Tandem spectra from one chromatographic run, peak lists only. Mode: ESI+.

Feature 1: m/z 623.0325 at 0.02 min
289.9386=7.2
331.9546=9.8
351.9590=10.3
353.9536=6.6
393.9713=23.0
413.9783=16.3
415.9711=15.5
455.9844=19.6
475.9941=21.4
477.9892=37.6
540.0071=94.3
541.0084=11.4
558.0162=31.6
623.0304=100.0

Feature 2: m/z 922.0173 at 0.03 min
921.7906=4.4
921.8671=14.1
922.0209=100.0

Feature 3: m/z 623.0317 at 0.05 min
269.9368=5.4
331.9541=11.5
351.9568=7.1
393.9698=22.4
413.9740=14.8
415.9726=15.0
455.9879=19.6
457.9843=6.3
475.9932=18.2
477.9905=38.4
540.0062=100.0
541.0113=11.3
558.0169=31.9
623.0323=89.9

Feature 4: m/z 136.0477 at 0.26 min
95.0620=17.5
110.0374=100.0
111.0326=10.3
112.0405=13.1
119.0129=28.1
119.0350=86.1
120.0374=26.6

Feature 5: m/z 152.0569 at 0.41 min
107.0335=16.7
108.0353=12.8
110.0327=100.0
111.0416=8.1
128.0453=38.3
129.0402=7.8
134.0474=12.9
134.9906=7.8
135.0281=42.6
136.0166=25.1
136.0412=11.7
137.0101=7.4
152.0536=51.3

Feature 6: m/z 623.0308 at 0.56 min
125.9901=6.9
289.9420=7.0
331.9533=13.9
351.9584=8.4
393.9735=25.0
413.9778=16.2
415.9725=17.4
455.9867=19.7
475.9929=19.4
477.9869=40.5
540.0040=100.0
541.0098=12.1
558.0153=31.0
623.0302=84.9

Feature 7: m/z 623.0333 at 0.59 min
289.9425=5.9
331.9527=12.1
351.9580=10.8
393.9715=27.9
395.9672=7.5
413.9770=16.6
415.9703=14.1
455.9868=25.5
475.9955=23.4
477.9885=37.6
540.0054=100.0
541.0059=14.0
558.0180=36.3
623.0316=94.1

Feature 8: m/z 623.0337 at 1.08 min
289.9407=8.6
331.9554=11.9
351.9600=11.0
393.9703=22.7
413.9765=17.7
415.9695=15.8
455.9881=20.3
457.9831=7.1
475.9926=25.3
477.9881=39.4
540.0058=100.0
541.0057=10.9
558.0182=30.4
623.0331=83.0

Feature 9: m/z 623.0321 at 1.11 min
289.9422=7.9
331.9489=13.6
351.9617=12.2
393.9697=22.6
413.9777=16.1
415.9710=14.6
455.9885=25.5
457.9821=7.7
475.9926=26.4
477.9878=40.3
540.0068=100.0
541.0073=11.8
558.0180=36.7
623.0314=86.8

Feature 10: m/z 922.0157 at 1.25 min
257.1301=4.1
288.0338=4.4
565.9689=4.2
721.9516=4.6
790.0117=4.6
922.0096=100.0

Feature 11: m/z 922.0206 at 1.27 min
154.0594=4.0
249.1166=5.3
288.0361=6.3
364.1014=4.0
714.0954=4.1
722.0726=4.4
922.0162=100.0

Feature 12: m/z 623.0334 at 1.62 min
289.9422=8.3
331.9521=12.3
351.9637=10.6
393.9693=23.3
413.9774=16.6
415.9722=13.5
455.9888=20.7
457.9835=5.7
475.9945=22.7
477.9896=38.7
540.0071=100.0
541.0096=13.1
558.0189=35.4
623.0320=81.7

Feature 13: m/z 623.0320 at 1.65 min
289.9425=10.0
331.9538=15.1
351.9572=9.9
393.9698=25.5
413.9789=15.9
415.9737=13.9
455.9839=24.0
457.9835=8.5
475.9938=23.0
477.9889=40.2
540.0043=100.0
541.0066=12.5
558.0189=38.4
623.0309=90.5

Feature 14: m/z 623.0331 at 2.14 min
289.9442=6.9
331.9550=16.9
351.9584=9.2
393.9686=26.4
413.9748=18.7
415.9716=15.3
455.9864=23.5
457.9814=7.2
475.9969=30.1
477.9876=44.7
540.0067=97.8
541.0112=14.7
558.0163=34.7
623.0320=100.0

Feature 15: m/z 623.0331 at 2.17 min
289.9445=10.0
331.9527=13.9
351.9570=10.7
393.9715=25.6
413.9758=17.4
415.9692=15.2
455.9858=20.1
457.9754=8.1
475.9895=20.4
477.9889=40.1
540.0070=100.0
541.0105=10.7
558.0175=30.2
623.0325=83.9

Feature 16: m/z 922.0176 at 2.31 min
271.0578=5.7
389.2173=5.4
442.9647=5.4
688.0295=5.6
922.0092=100.0

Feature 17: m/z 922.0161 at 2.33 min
298.1201=5.3
299.0823=5.6
349.1466=4.4
384.1452=4.0
411.1074=5.1
576.2033=4.4
826.0495=4.1
922.0105=100.0

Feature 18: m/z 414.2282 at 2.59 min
136.0711=12.3
149.1059=4.3
159.0844=5.1
175.1130=4.6
181.0890=4.4
188.0782=5.3
191.1224=4.6
192.0614=6.1
192.1020=100.0
193.1049=7.3
194.0727=4.3
202.0913=7.3
206.1140=10.4
214.1185=5.3

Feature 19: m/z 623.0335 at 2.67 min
289.9436=6.7
331.9530=12.5
351.9602=6.3
393.9671=15.4
413.9745=13.2
415.9702=13.6
455.9877=20.2
457.9793=5.5
475.9972=22.7
477.9896=38.0
540.0049=100.0
541.0061=10.2
558.0165=36.4
623.0316=90.5

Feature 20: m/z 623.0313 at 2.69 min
289.9410=8.4
331.9551=12.4
351.9576=10.2
393.9695=23.3
413.9758=19.3
415.9691=13.8
455.9881=19.8
457.9819=9.2
475.9955=25.7
477.9915=41.1
540.0060=100.0
541.0064=10.3
558.0146=35.3
623.0311=82.6

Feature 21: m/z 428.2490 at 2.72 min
166.1019=5.6
192.1006=8.8
201.1267=6.2
206.1168=100.0
207.1198=5.4
213.1282=8.1
235.1433=5.7
239.0726=6.4
263.1732=6.0
355.1548=6.6
397.2077=8.0
409.2149=6.2
426.2242=10.9
428.2487=10.5

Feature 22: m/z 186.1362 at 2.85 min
96.0761=39.3
110.0694=22.5
124.0700=23.4
130.0603=16.9
135.0934=20.5
140.0732=16.5
152.0666=100.0
153.0691=19.8
165.1434=18.0
166.1011=23.1
169.1008=23.6
183.1515=67.4
184.1126=17.1
184.1587=19.2

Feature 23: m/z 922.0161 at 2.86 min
212.0928=4.3
259.1309=4.3
285.1074=4.1
300.0875=4.5
332.1588=4.9
350.1789=5.2
410.0673=5.1
428.2448=8.2
448.1798=4.8
591.1399=4.4
614.3489=4.2
621.9790=4.2
678.0558=5.3
922.0219=100.0

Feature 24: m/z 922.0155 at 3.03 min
141.1065=8.5
169.0929=10.2
170.0946=7.2
202.0710=6.0
298.1325=4.9
337.1895=9.0
341.1475=4.7
371.1988=4.6
372.1485=4.9
377.1802=4.7
486.3071=4.7
527.3265=5.6
856.7880=5.3
922.0133=100.0

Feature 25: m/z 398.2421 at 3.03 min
120.0840=5.2
136.0756=9.6
148.0363=6.4
176.1035=36.0
190.1230=6.3
192.1018=100.0
193.1008=5.8
196.1321=8.8
206.1216=8.0
228.1593=5.6
263.1526=5.6
263.1769=5.4
381.1936=6.1
398.2451=17.6

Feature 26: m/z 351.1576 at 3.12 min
120.0801=8.4
129.1012=7.1
182.1575=8.3
202.0975=15.2
208.1616=9.0
210.1041=13.6
216.1143=20.9
225.1901=7.6
238.0992=90.8
239.1051=100.0
240.0373=6.8
240.1117=82.6
320.0732=20.7
321.0634=6.7

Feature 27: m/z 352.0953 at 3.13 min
120.0776=3.9
132.0817=5.2
202.0964=13.6
208.1626=7.3
210.1004=13.8
211.1103=4.2
216.1118=24.5
217.1150=4.6
238.0978=53.3
239.1036=100.0
240.1109=59.4
241.1016=8.2
320.0657=17.5
352.0958=9.5

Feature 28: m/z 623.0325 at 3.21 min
287.9449=8.1
289.9435=7.9
331.9537=12.5
351.9618=8.5
393.9699=26.7
413.9742=17.6
415.9740=14.4
455.9857=22.1
475.9912=21.2
477.9883=40.5
540.0043=96.6
541.0062=11.6
558.0164=37.6
623.0329=100.0

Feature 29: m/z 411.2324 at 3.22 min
102.0562=4.5
129.1023=5.5
136.0735=5.6
176.1082=5.7
190.1227=100.0
191.1237=15.8
192.1129=3.6
203.1012=3.6
206.1172=42.1
207.1174=4.4
235.1405=4.2
294.2187=4.0
381.2143=32.7
382.2227=9.3

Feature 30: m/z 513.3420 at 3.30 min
110.0689=19.4
112.1100=42.8
114.0669=23.8
142.0840=10.2
197.1325=17.9
206.1167=100.0
277.1833=17.4
280.1478=10.5
282.1542=13.0
468.2767=17.8
469.2868=10.6
511.1835=11.5
511.2499=13.3
513.3381=63.1

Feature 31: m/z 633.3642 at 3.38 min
206.1170=100.0
207.1202=14.0
277.1898=18.2
278.1903=4.1
499.3297=8.6
602.3237=4.7
631.3528=4.5
633.3625=39.6

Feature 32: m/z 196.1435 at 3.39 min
96.0515=9.1
109.1020=6.8
124.0486=84.1
126.0604=14.5
126.1351=12.4
127.0623=8.6
135.0428=9.8
138.0580=9.0
139.0738=93.5
140.0789=17.7
153.0952=7.8
168.1507=17.5
194.1021=10.4
196.1420=100.0

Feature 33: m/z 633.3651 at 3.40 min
206.1166=100.0
207.1192=13.3
277.1915=17.1
278.1944=4.0
499.3290=6.2
602.3170=3.6
631.3474=3.8
633.3654=29.9

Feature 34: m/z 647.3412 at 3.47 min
114.0683=15.6
206.0576=8.3
206.1181=100.0
207.1241=23.6
220.0394=8.3
220.0968=89.6
277.1910=40.7
278.1912=13.2
291.1703=91.4
292.1732=25.3
369.1415=7.2
513.3101=14.5
645.3335=10.4
647.3441=66.1

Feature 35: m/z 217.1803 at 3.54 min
105.0312=7.8
112.1119=61.7
130.0911=11.6
141.1364=6.7
142.1201=6.6
143.1551=28.0
144.0784=7.2
144.1137=7.8
156.1406=39.9
160.1861=6.3
176.1058=71.9
190.1222=100.0
191.1262=20.8
204.1322=8.1

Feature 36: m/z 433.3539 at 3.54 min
112.1110=4.4
143.1565=6.2
156.1376=100.0
157.1395=19.2
175.1132=3.2
176.1078=3.2
190.1211=31.9
191.1247=5.6
216.1181=6.5
217.1249=5.5
227.2072=32.6
228.2054=4.0
261.1978=15.5
433.3513=17.9

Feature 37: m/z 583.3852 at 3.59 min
156.0903=4.2
156.1382=100.0
157.1428=12.1
206.1149=25.6
227.2125=14.9
277.1863=8.1
405.2241=3.9
449.2772=4.0
449.3551=5.8
552.3363=5.4
583.3845=55.1

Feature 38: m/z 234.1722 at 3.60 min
101.0640=5.6
112.1114=19.2
130.0879=3.7
132.0684=3.9
143.1565=5.1
147.1134=4.0
176.1092=29.6
177.1125=11.8
190.1221=100.0
191.1266=4.1
207.1533=6.5

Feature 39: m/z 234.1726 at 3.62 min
112.1123=14.4
119.0843=3.1
130.0785=3.0
135.0873=3.5
137.0452=3.1
139.1183=3.4
143.1513=6.6
144.1057=3.1
176.1075=43.6
177.1146=6.2
190.1213=100.0
191.1215=11.3

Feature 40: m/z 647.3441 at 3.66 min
102.0570=9.4
121.0222=10.7
129.1028=11.8
206.1173=92.0
207.1205=24.3
220.0966=100.0
221.1043=20.2
246.1853=7.8
277.1862=24.3
291.1666=58.2
292.1677=21.0
411.2272=8.9
513.3281=16.1
647.3393=67.1

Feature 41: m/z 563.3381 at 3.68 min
140.0368=95.1
171.1168=14.0
222.0777=15.5
227.1378=19.2
317.2256=22.6
318.2227=12.4
335.2389=94.3
336.2420=26.2
337.2509=11.8
474.2652=100.0
475.2690=45.6
476.2696=15.8
492.2834=30.2
494.2705=14.4

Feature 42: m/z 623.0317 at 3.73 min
289.9429=10.2
329.9612=7.2
331.9518=16.3
351.9605=11.0
393.9688=28.1
413.9730=19.2
415.9753=13.9
455.9845=21.0
475.9932=26.6
477.9886=39.6
540.0068=100.0
541.0093=14.2
558.0187=37.6
623.0329=99.4

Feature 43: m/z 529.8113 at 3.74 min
102.0533=16.3
129.1043=100.0
130.1090=15.8
140.0359=32.9
159.0930=18.5
173.1289=33.5
197.1312=26.4
225.1219=14.1
227.1422=14.1
234.1406=35.6
240.1318=24.3
337.2462=14.5
476.2778=27.6
527.2519=14.5

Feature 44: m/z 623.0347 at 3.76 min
289.9413=8.3
331.9557=13.6
351.9573=8.8
393.9672=20.3
413.9796=12.6
415.9676=12.7
455.9837=17.7
457.9830=6.4
475.9919=18.6
477.9893=35.1
540.0050=100.0
541.0067=11.3
558.0172=33.0
623.0320=83.2

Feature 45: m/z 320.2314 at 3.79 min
137.0972=22.9
138.0962=4.4
140.0706=15.3
154.0919=4.0
154.1237=12.8
155.1281=5.3
165.0948=8.5
182.1183=100.0
183.1187=12.0
257.1679=17.1
258.1548=4.2
285.1908=9.3
302.2170=19.7
320.2266=7.9

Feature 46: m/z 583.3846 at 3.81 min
156.1374=100.0
157.1418=9.6
206.1175=27.2
207.1205=3.1
227.2111=13.1
277.1906=10.7
449.3455=6.5
499.3226=3.0
552.3429=6.1
583.3846=44.6

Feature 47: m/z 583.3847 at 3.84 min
156.1379=100.0
157.1424=9.7
206.1174=29.6
207.1198=4.4
227.2115=14.9
277.1916=10.0
449.3452=6.6
499.3250=3.6
552.3382=7.8
583.3834=41.5

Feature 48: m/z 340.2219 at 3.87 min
105.0718=8.7
114.0577=14.5
128.0825=13.3
140.0797=10.4
159.0877=9.0
165.0936=10.8
245.0542=9.0
280.2046=17.3
290.1726=15.0
306.1826=17.9
308.1938=100.0
309.1881=19.4
338.2018=15.5
340.2171=16.5

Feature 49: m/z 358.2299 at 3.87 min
114.0692=9.9
147.0739=9.9
165.0905=100.0
166.0923=16.8
202.0955=19.0
226.1135=13.5
245.0482=64.5
246.0447=13.7
247.0330=10.2
251.1760=10.5
280.2039=9.3
326.2065=86.3
327.2117=15.9
358.2303=38.9

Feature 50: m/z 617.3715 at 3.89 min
190.1219=100.0
191.1239=12.8
206.1173=36.2
207.1195=4.9
261.1959=18.2
277.1889=8.1
483.3273=7.0
484.3348=3.0
499.3297=3.7
586.3271=6.2
617.3681=48.7

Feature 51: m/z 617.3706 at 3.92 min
190.1224=100.0
191.1262=12.9
206.1175=88.7
207.1189=9.3
261.1954=17.0
277.1894=18.3
278.1973=3.8
483.3307=10.4
484.3365=3.4
499.3275=7.2
540.0065=3.9
586.3297=7.4
617.3688=65.9

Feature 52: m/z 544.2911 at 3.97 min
140.0378=100.0
169.1012=7.2
199.1484=5.8
222.0802=22.3
227.1401=6.0
253.1567=6.3
333.2155=10.3
335.2375=25.0
351.2268=26.8
352.2361=8.6
353.2467=6.9
369.2442=9.3
474.2664=22.3
492.2714=9.1

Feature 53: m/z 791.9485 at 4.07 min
337.2511=26.4
462.2645=100.0
463.2691=30.7
464.2733=11.4
480.2760=41.8
481.2752=13.3
492.2773=65.2
493.2793=23.2
498.2883=29.4
510.2854=34.3
511.2898=10.6
528.2982=25.3
538.2823=16.0
546.3087=14.9

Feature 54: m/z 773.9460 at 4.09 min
319.2412=3.4
337.2508=17.5
338.2545=4.5
462.2651=100.0
463.2687=28.9
464.2674=8.8
480.2764=51.4
481.2804=15.6
482.2788=4.9
498.2865=28.2
499.2903=8.9
500.2884=3.0
516.2961=10.5
517.3025=3.3

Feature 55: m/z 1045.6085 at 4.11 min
140.0370=8.4
337.2516=10.8
462.2666=16.8
476.2816=100.0
477.2852=30.8
478.2834=8.0
480.2770=9.7
494.2918=44.0
495.2964=13.5
498.2877=6.3
512.3024=49.3
513.3062=14.9
530.3134=20.1
531.3167=6.3

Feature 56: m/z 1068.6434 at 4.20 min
476.2806=55.5
477.2842=17.9
494.2919=50.8
495.2965=17.2
512.3019=98.4
513.3057=29.3
530.3136=100.0
531.3176=32.9
547.3394=22.4
552.2950=54.7
553.3016=18.9
1059.6218=35.6
1060.6302=23.4
1061.6312=12.7

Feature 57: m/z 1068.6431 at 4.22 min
476.2806=52.8
477.2854=16.9
494.2914=50.8
495.2961=13.7
512.3022=93.2
513.3067=30.4
530.3139=100.0
531.3167=29.4
532.3148=11.6
547.3391=21.2
552.2952=65.8
553.2988=20.0
1059.6234=33.7
1060.6277=21.4

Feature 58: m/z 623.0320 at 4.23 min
289.9416=6.8
331.9534=13.0
351.9590=7.0
393.9692=23.4
413.9762=15.5
415.9739=16.9
455.9871=19.2
457.9852=6.4
475.9927=23.2
477.9884=36.3
540.0038=100.0
541.0096=14.2
558.0178=35.6
623.0320=95.4

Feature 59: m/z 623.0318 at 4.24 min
289.9433=6.5
331.9521=13.5
351.9608=10.0
393.9702=24.9
413.9774=14.5
415.9731=14.6
455.9861=20.8
457.9845=6.3
475.9940=22.7
477.9884=40.6
540.0060=100.0
541.0084=12.3
558.0140=31.4
623.0317=92.1

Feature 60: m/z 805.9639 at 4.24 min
140.0369=10.3
337.2523=10.7
476.2813=100.0
477.2846=32.8
478.2823=9.8
494.2915=43.6
495.2948=13.9
512.3019=42.5
513.3063=13.8
530.3144=25.3
534.2865=8.0
552.2942=80.6
553.3005=28.3
554.2958=9.2

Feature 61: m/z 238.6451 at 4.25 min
140.0371=100.0
143.0851=5.8
145.1019=11.6
147.1131=5.7
159.1197=4.7
169.1056=4.6
170.1098=5.7
171.1156=7.0
185.1333=4.9
197.1310=7.0
199.1485=8.4
201.1646=8.5
211.1460=6.2
213.1628=8.2

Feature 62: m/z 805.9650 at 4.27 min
140.0378=10.4
337.2518=9.5
476.2812=100.0
477.2844=30.5
478.2853=8.6
494.2913=39.8
495.2938=9.6
512.3033=39.6
513.3068=14.2
530.3127=21.8
534.2847=9.6
552.2948=83.0
553.2984=28.1
554.2975=9.4

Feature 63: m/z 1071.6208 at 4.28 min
476.2820=60.4
477.2860=16.4
494.2911=53.5
495.2950=15.1
512.3033=100.0
513.3068=27.8
530.3127=98.7
531.3183=28.9
547.3399=20.1
552.2960=69.8
553.2976=20.6
1059.6256=30.1
1060.6290=19.6
1061.6279=10.2

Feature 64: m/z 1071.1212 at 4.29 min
476.2829=61.9
477.2850=18.0
494.2933=52.6
495.2971=15.2
512.3023=100.0
513.3061=28.6
530.3131=92.6
531.3179=30.8
532.3163=10.4
547.3423=20.7
552.2960=69.7
553.2996=24.5
1059.6272=30.3
1060.6323=16.5

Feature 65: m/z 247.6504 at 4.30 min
105.0679=4.4
140.0378=100.0
141.0399=4.5
142.0316=6.3
145.0998=6.1
147.1165=4.7
157.1020=9.2
171.1141=4.2
183.1158=4.4
185.1316=6.0
199.1494=5.3
201.1609=5.7
213.1612=5.5
227.1816=4.6

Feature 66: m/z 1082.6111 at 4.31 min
413.2659=8.2
476.2807=30.6
477.2854=12.6
478.2827=7.2
494.2940=15.0
495.2944=7.2
512.3033=20.7
513.3059=8.1
530.3138=12.2
531.3195=6.9
534.2843=13.2
552.2953=100.0
553.2993=32.5
554.2979=10.1

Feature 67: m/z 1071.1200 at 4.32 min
476.2831=59.4
477.2855=18.2
494.2934=52.5
495.2962=14.4
512.3038=100.0
513.3076=29.4
514.3054=9.3
530.3137=91.5
531.3173=29.7
547.3414=21.1
552.2964=72.3
553.3011=23.5
1059.6289=28.6
1060.6328=16.5

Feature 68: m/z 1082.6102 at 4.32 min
413.2660=8.1
476.2821=29.2
477.2867=13.2
478.2849=6.8
494.2889=13.7
495.2969=6.9
512.3024=20.0
513.3082=10.1
530.3105=11.4
531.3177=6.7
534.2867=13.0
552.2967=100.0
553.2992=31.7
554.2976=11.9

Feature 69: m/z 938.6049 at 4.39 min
140.0366=26.4
337.2451=18.8
407.4074=8.1
413.2368=5.1
476.2823=100.0
477.2827=31.0
478.2880=9.6
494.2918=31.1
495.2893=8.5
512.3089=16.5
513.3049=7.9
530.3112=9.4
552.3054=9.2
553.3007=6.3

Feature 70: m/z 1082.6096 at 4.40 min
476.2805=11.0
494.2920=9.5
495.2992=5.1
512.3031=15.7
513.3100=8.0
530.3133=17.3
531.3171=8.1
532.3145=5.3
534.2900=5.2
547.3404=5.7
552.2960=100.0
553.2988=31.6
554.2986=10.8
1082.6161=7.5

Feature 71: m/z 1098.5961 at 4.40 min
476.2875=17.2
494.2924=14.2
512.3041=21.9
530.3146=26.3
531.3220=9.8
547.3419=19.5
552.2996=100.0
553.2996=31.1
568.2772=7.9
574.2764=9.2
1079.5748=13.6
1081.6068=24.4
1082.5665=9.1
1082.6210=9.6

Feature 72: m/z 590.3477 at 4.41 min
140.0072=9.1
140.0392=84.9
171.1165=7.9
199.1536=9.7
213.1695=12.1
222.0746=23.7
227.1359=13.3
319.2515=8.5
337.2531=71.1
476.2865=100.0
477.2822=31.1
494.2568=8.6
494.2950=7.8
552.2670=9.3

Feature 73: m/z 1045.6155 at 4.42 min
337.2578=10.5
462.2708=10.5
476.2822=100.0
477.2841=45.3
478.2868=15.0
480.2715=8.6
494.2905=44.4
495.2936=19.7
498.2917=10.1
512.3003=53.8
513.2979=13.7
530.3164=22.4
531.3138=9.1
552.2958=16.4

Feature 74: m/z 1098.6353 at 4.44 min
476.2798=10.2
494.3006=7.9
512.3074=11.3
530.3194=23.6
531.3244=8.9
547.3428=12.0
552.2972=100.0
553.3039=38.4
554.2966=9.7
574.2737=10.9
1079.5469=10.4
1081.6031=29.4
1082.5984=9.1
1083.6047=10.8

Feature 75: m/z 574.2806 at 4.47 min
140.0408=4.9
142.9427=3.3
164.0083=3.1
184.0729=4.9
243.1642=3.4
256.0229=3.9
258.0407=4.0
355.2733=4.7
492.3415=4.3
520.2457=8.2
538.2630=3.8
571.2579=3.6
572.2636=6.6
574.2767=100.0

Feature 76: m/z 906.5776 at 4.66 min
339.2680=3.6
464.2817=100.0
465.2852=29.5
466.2827=8.3
482.2910=10.4

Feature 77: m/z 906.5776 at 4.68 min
339.2689=4.5
464.2814=100.0
465.2858=27.6
466.2810=7.5
482.2911=13.0
483.2964=3.4
500.3037=9.2

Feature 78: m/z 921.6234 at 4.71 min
337.2514=6.4
368.2935=100.0
369.2967=29.8
370.2962=3.9
386.3041=43.4
387.3042=14.1
404.3162=15.8
405.3225=4.7
422.3260=60.9
423.3276=15.8
464.2810=13.5
465.2854=7.2

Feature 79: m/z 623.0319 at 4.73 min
289.9427=7.4
331.9518=15.0
351.9579=9.2
393.9707=22.0
413.9778=15.1
415.9722=13.9
455.9862=21.3
457.9819=7.0
475.9940=25.0
477.9885=40.9
540.0055=100.0
541.0082=12.7
558.0170=34.6
623.0327=97.7

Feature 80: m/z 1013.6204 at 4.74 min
339.2657=4.6
464.2815=100.0
465.2842=29.7
466.2823=9.1
478.2972=98.0
479.2994=29.9
480.2940=8.9
482.2935=21.9
483.2953=5.8
496.3059=19.1
497.3129=5.5
500.3028=18.2
514.3173=8.0
522.2846=9.9

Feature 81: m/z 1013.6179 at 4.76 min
339.2664=4.4
464.2811=94.5
465.2849=30.6
466.2829=8.0
478.2962=100.0
479.2997=31.9
480.2967=9.1
482.2927=19.3
483.2961=5.4
496.3077=18.6
497.3108=6.1
500.3013=15.4
501.3094=4.5
514.3194=5.8

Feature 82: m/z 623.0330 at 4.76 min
289.9440=8.1
331.9536=10.2
351.9591=9.7
393.9702=27.3
413.9760=15.0
415.9685=15.2
455.9875=21.5
457.9851=8.3
475.9936=24.4
477.9875=40.1
540.0053=100.0
541.0070=14.0
558.0151=31.8
623.0308=94.5

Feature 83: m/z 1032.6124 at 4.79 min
464.2813=100.0
465.2851=31.0
466.2807=8.6
478.2968=33.3
479.3001=19.3
480.2982=8.2
482.2936=26.4
483.2950=6.8
496.3060=8.0
497.3052=6.6
500.3029=26.0
501.3047=8.3
514.3179=8.9
536.3000=6.0

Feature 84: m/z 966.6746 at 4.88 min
140.0348=4.6
339.2701=5.9
478.2979=100.0
479.3001=41.6
480.2611=3.5
480.3040=9.0
496.3084=20.8
497.3146=5.9
514.3148=17.5
515.3190=3.7
536.3013=6.0
558.2822=31.2
559.2907=9.4
560.2885=6.3

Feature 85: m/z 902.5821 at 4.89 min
140.0381=5.8
339.2679=5.7
478.2966=100.0
479.3027=29.8
480.2994=8.7
496.3074=14.6
497.3097=4.3
514.3193=9.7
515.3216=3.7
536.2977=4.3

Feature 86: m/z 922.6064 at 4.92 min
140.0378=4.1
339.2675=3.5
478.2967=100.0
479.3005=30.2
480.2979=9.1
496.3070=23.3
497.3102=7.0
514.3181=25.8
515.3210=7.5

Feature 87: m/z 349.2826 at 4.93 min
96.0826=7.7
108.0790=3.1
129.0626=2.5
135.0894=3.0
161.0928=2.2
178.1409=3.9
262.2121=7.1
263.2125=4.8
266.1959=3.3
280.2254=43.0
281.2284=12.3
330.2868=2.3
331.2648=2.5
349.2834=100.0

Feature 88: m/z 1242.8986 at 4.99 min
355.2609=24.9
356.2646=6.4
373.2715=65.7
374.2751=17.9
391.2827=11.5
426.3194=100.0
427.3228=27.1
431.2753=11.3
799.5715=7.5
817.5823=64.7
818.5846=34.3
819.5892=9.9
834.6078=10.8
839.5659=7.1

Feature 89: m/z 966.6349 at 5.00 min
126.0204=4.0
236.0589=3.4
264.0886=3.8
504.3123=23.0
505.3169=5.7
520.3088=11.0
522.3228=100.0
523.3258=32.0
524.3275=9.3
538.3207=4.3
540.3345=21.2
541.3353=7.8
558.2849=6.1

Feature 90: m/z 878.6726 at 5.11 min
355.2626=12.2
373.2712=12.2
381.3146=7.8
399.3245=29.1
400.3273=8.6
417.3338=100.0
418.3383=29.1
419.3409=5.2
426.3176=3.7
435.3434=6.2
453.3512=5.4
470.3842=8.0
475.3381=13.2

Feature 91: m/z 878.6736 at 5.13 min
355.2594=27.9
356.2661=8.2
373.2710=28.1
374.2733=7.4
381.3117=7.7
399.3245=24.4
400.3292=6.0
417.3329=100.0
418.3389=30.1
426.3166=5.7
431.2534=6.2
435.3478=5.7
470.3795=8.4
475.3384=10.9

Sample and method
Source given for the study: animalia
Mass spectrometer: maXis
Preparation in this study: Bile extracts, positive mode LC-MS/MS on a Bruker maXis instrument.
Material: bile
Method: positive mode LC-MS/MS, maXis
Study: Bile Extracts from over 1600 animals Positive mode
